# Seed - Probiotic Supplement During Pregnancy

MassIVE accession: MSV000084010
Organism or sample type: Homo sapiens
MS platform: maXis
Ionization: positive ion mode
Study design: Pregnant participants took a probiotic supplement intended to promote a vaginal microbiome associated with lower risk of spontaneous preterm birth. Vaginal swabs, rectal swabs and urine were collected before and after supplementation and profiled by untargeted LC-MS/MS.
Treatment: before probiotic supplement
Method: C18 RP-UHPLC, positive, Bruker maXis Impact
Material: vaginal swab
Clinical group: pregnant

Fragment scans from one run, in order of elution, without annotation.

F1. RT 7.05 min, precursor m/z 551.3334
551.333 (100), 548.324 (2), 549.327 (2), 548.827 (2), 133.087 (1), 121.063 (1), 89.058 (1), 102.068 (1), 247.208 (1), 147.082 (1), 177.114 (1), 124.081 (1), 548.367 (1), 85.100 (1), 375.203 (1), 135.079 (1), 419.227 (1)

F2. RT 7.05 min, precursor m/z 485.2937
485.292 (100), 482.283 (4), 482.786 (4), 121.062 (2), 483.287 (2), 287.145 (2), 89.060 (1), 247.204 (1), 419.225 (1), 331.173 (1), 133.084 (1), 171.062 (1), 200.098 (1), 271.153 (1), 463.252 (1), 391.197 (1), 397.277 (1), 215.091 (1), 243.121 (1), 199.094 (1), 145.017 (1), 442.233 (1), 155.068 (1), 479.249 (1), 185.080 (1), 228.132 (1), 375.195 (1), 259.115 (1), 452.239 (1)

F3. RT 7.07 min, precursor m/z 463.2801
463.281 (100), 379.163 (47), 433.195 (47), 397.174 (37), 415.184 (35), 451.210 (13), 416.184 (9), 434.200 (8), 398.174 (8), 460.272 (8), 380.166 (7), 121.065 (6), 385.180 (6), 444.223 (4), 461.271 (4), 199.093 (4), 452.209 (3), 243.121 (3), 271.153 (3), 381.157 (3), 460.770 (3), 435.194 (3), 424.194 (3), 399.170 (2), 415.685 (2), 233.068 (2), 189.040 (2), 453.208 (2), 258.993 (2), 287.147 (2), 133.083 (2), 152.059 (2), 155.069 (2), 91.051 (2), 183.083 (2), 385.313 (2)

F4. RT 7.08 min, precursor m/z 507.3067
507.306 (100), 433.195 (7), 379.161 (7), 415.184 (5), 435.199 (4), 504.797 (4), 381.162 (4), 89.058 (3), 417.183 (3), 397.176 (3), 133.085 (3), 380.167 (3), 505.322 (2), 398.175 (2), 451.211 (2), 399.175 (2), 504.299 (2), 385.178 (2), 400.173 (2), 243.121 (2), 434.196 (2), 177.112 (2), 463.250 (2), 199.094 (2), 453.210 (1), 331.176 (1), 382.166 (1), 121.065 (1), 437.197 (1), 375.197 (1), 301.171 (1), 504.365 (1)

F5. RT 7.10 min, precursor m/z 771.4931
771.493 (100), 734.446 (1), 734.945 (1)

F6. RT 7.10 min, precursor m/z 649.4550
649.456 (100), 646.394 (10), 646.894 (6), 647.396 (4), 617.377 (3), 617.875 (2), 337.108 (1), 133.084 (1), 647.901 (1), 618.379 (1), 629.369 (1), 629.717 (1), 121.064 (1), 526.650 (1), 385.180 (1), 135.080 (1), 131.069 (1), 177.115 (1), 124.079 (1), 630.036 (1)

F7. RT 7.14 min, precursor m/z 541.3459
541.349 (100), 133.086 (3), 538.844 (2), 89.059 (2), 538.338 (2), 539.332 (1), 177.111 (1), 121.063 (1), 415.187 (1), 221.138 (1), 397.176 (1), 407.210 (1), 379.165 (1), 539.844 (1), 124.080 (1), 507.296 (1)

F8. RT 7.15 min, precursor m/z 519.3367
519.336 (100), 517.375 (61), 516.832 (3), 516.325 (2), 133.085 (2), 517.283 (1), 89.059 (1), 184.073 (1), 277.093 (1), 385.182 (1), 415.190 (1), 395.131 (1)

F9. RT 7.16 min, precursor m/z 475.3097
473.348 (100), 475.309 (89), 472.302 (4), 89.058 (3), 472.804 (3), 133.085 (3)

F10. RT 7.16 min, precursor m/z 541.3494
541.349 (100), 538.340 (3), 133.085 (2), 539.339 (2), 102.067 (1), 89.059 (1), 538.846 (1), 397.173 (1), 177.111 (1), 539.651 (1), 415.185 (1)

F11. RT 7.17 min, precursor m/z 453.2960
453.297 (100), 450.286 (8), 385.179 (3), 450.790 (3), 451.293 (3), 233.071 (2), 277.099 (2), 133.082 (1), 89.057 (1), 331.160 (1), 177.114 (1)

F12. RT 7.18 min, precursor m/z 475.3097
475.309 (100), 473.348 (35), 472.299 (4), 472.799 (3), 133.086 (2), 89.059 (2), 87.042 (1), 450.793 (1), 233.072 (1), 413.140 (1)

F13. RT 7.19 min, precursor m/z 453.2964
453.295 (100), 450.286 (5), 450.791 (5), 89.058 (3), 133.086 (2), 385.176 (2), 321.211 (1), 102.066 (1), 233.069 (1), 85.099 (1), 277.102 (1), 177.115 (1), 428.269 (1), 349.176 (1)

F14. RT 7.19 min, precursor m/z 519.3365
519.336 (100), 517.376 (16), 516.329 (2), 516.827 (2), 177.112 (1), 133.086 (1), 89.059 (1), 385.180 (1), 516.381 (1), 184.069 (1)

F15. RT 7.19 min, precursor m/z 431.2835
429.321 (100), 431.281 (79), 428.773 (9), 428.273 (8), 321.209 (4), 406.763 (4), 189.044 (3), 337.199 (3), 233.068 (3), 133.084 (2), 429.207 (2), 375.156 (2)

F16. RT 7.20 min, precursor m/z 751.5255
751.525 (100), 749.513 (1)

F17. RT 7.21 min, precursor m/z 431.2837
431.283 (100), 429.322 (45), 428.773 (11), 89.059 (8), 428.271 (5), 133.082 (3), 80.053 (3), 365.144 (2), 233.069 (2), 177.115 (2), 145.017 (2), 95.084 (2), 201.168 (2), 71.086 (2), 72.089 (2), 251.082 (1), 406.760 (1), 85.101 (1), 321.216 (1)

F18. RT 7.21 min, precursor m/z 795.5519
795.552 (100), 793.541 (1)

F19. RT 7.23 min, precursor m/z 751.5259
751.526 (100), 749.511 (1)

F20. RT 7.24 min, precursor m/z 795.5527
795.553 (100)

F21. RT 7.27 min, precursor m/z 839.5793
839.579 (100)

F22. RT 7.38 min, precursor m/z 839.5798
839.580 (100), 837.554 (1)

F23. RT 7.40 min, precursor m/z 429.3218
429.322 (100), 328.287 (4), 89.059 (1), 282.280 (1), 294.319 (1), 371.213 (1), 353.202 (1), 249.118 (1), 329.295 (1), 177.110 (1), 335.191 (1), 133.085 (1), 427.301 (1), 277.080 (1), 406.253 (1), 189.043 (1), 355.218 (1), 385.242 (1)

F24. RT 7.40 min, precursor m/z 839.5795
839.580 (100), 839.440 (1)

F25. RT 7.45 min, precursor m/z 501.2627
501.262 (100), 445.199 (22), 215.045 (22), 371.125 (12), 427.189 (9), 399.193 (8), 498.325 (8), 401.208 (6), 343.127 (5), 389.138 (5), 345.143 (5), 446.202 (5), 216.049 (4), 497.825 (4), 158.981 (3), 498.826 (3), 428.194 (3), 271.070 (3), 327.132 (2), 372.127 (2), 402.213 (2), 499.364 (2), 499.336 (2), 400.197 (2), 297.053 (1), 289.087 (1), 233.054 (1), 319.131 (1), 325.204 (1), 346.149 (1), 315.061 (1), 373.130 (1), 390.143 (1), 447.210 (1), 287.067 (1), 443.350 (1)

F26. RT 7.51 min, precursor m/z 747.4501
445.236 (100), 446.239 (27), 389.172 (10), 447.242 (4), 315.099 (4), 259.034 (2), 371.163 (2), 333.111 (2), 179.069 (2), 390.176 (1)

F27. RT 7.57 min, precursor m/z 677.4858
677.486 (100), 184.072 (7), 325.199 (2), 337.107 (2), 365.139 (1), 675.473 (1), 619.432 (1), 620.440 (1), 635.406 (1), 319.199 (1), 674.425 (1), 675.341 (1)

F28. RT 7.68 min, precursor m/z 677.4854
677.486 (100), 337.104 (3), 184.074 (3), 365.142 (3), 675.472 (1), 311.254 (1), 619.438 (1)

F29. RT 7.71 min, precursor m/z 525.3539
525.353 (100), 375.177 (10), 133.087 (5), 522.353 (4), 522.603 (4), 263.045 (3), 89.061 (3), 319.110 (2), 327.199 (2)

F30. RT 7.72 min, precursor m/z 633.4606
633.460 (100), 630.247 (5), 184.073 (4), 631.244 (3), 631.423 (3), 531.265 (3), 261.113 (2), 611.255 (2), 262.111 (1), 410.137 (1), 631.372 (1), 509.284 (1), 333.164 (1), 593.238 (1)

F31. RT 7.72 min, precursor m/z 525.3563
525.354 (100), 375.173 (39), 431.240 (18), 319.114 (10), 263.047 (9), 376.175 (6), 133.083 (6), 329.208 (5), 320.115 (5), 327.201 (4), 142.081 (3), 184.071 (3), 522.337 (3)

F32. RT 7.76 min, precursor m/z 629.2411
629.240 (100), 261.111 (33), 409.129 (21), 507.203 (16), 626.341 (10), 410.135 (8), 531.269 (6), 508.210 (5), 627.007 (4), 627.430 (4), 626.005 (4), 262.111 (4), 626.400 (3), 287.093 (3), 385.163 (2), 449.155 (2), 587.225 (2), 611.323 (2)

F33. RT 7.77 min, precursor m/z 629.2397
629.240 (100), 261.110 (40), 409.127 (35), 507.202 (11), 410.131 (9), 262.115 (6), 287.092 (5), 508.208 (4), 626.346 (4), 325.201 (4), 531.270 (3), 626.007 (3), 189.014 (3), 411.142 (2), 105.034 (2), 243.100 (2), 586.222 (2), 627.453 (2), 532.265 (2), 163.072 (2), 337.109 (1), 627.397 (1)

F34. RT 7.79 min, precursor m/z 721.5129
721.512 (100), 695.747 (3), 695.422 (2), 719.492 (2), 184.073 (2), 532.266 (2), 531.269 (2), 337.101 (2), 407.188 (2)

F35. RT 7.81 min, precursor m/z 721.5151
721.513 (100), 719.421 (5), 509.269 (3), 718.439 (3)

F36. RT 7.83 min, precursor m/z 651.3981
651.397 (100), 648.478 (34), 649.475 (28), 337.106 (22), 649.434 (15), 283.261 (12), 531.268 (10), 525.250 (5), 561.263 (4), 648.342 (4), 649.331 (4), 648.051 (4)

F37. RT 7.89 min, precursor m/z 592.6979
589.431 (100), 592.695 (51), 590.436 (48), 283.263 (5), 570.349 (4), 527.312 (4), 337.104 (3)

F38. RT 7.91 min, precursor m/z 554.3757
554.376 (100), 283.266 (4), 551.636 (3), 551.387 (2), 552.609 (1)

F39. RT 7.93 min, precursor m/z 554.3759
554.375 (100), 551.636 (3), 517.325 (3), 518.329 (2), 534.332 (2), 552.635 (2), 551.365 (2), 533.994 (1)

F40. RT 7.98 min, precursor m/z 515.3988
515.393 (100), 231.143 (37), 387.243 (32), 350.257 (25), 313.207 (19), 295.197 (18), 513.363 (16), 331.217 (16), 350.760 (15), 112.027 (14), 131.001 (10), 223.050 (9), 313.273 (7), 351.258 (7), 149.012 (6), 388.249 (5), 369.232 (5), 232.149 (4), 95.086 (4), 399.284 (4), 513.320 (4), 283.267 (3)
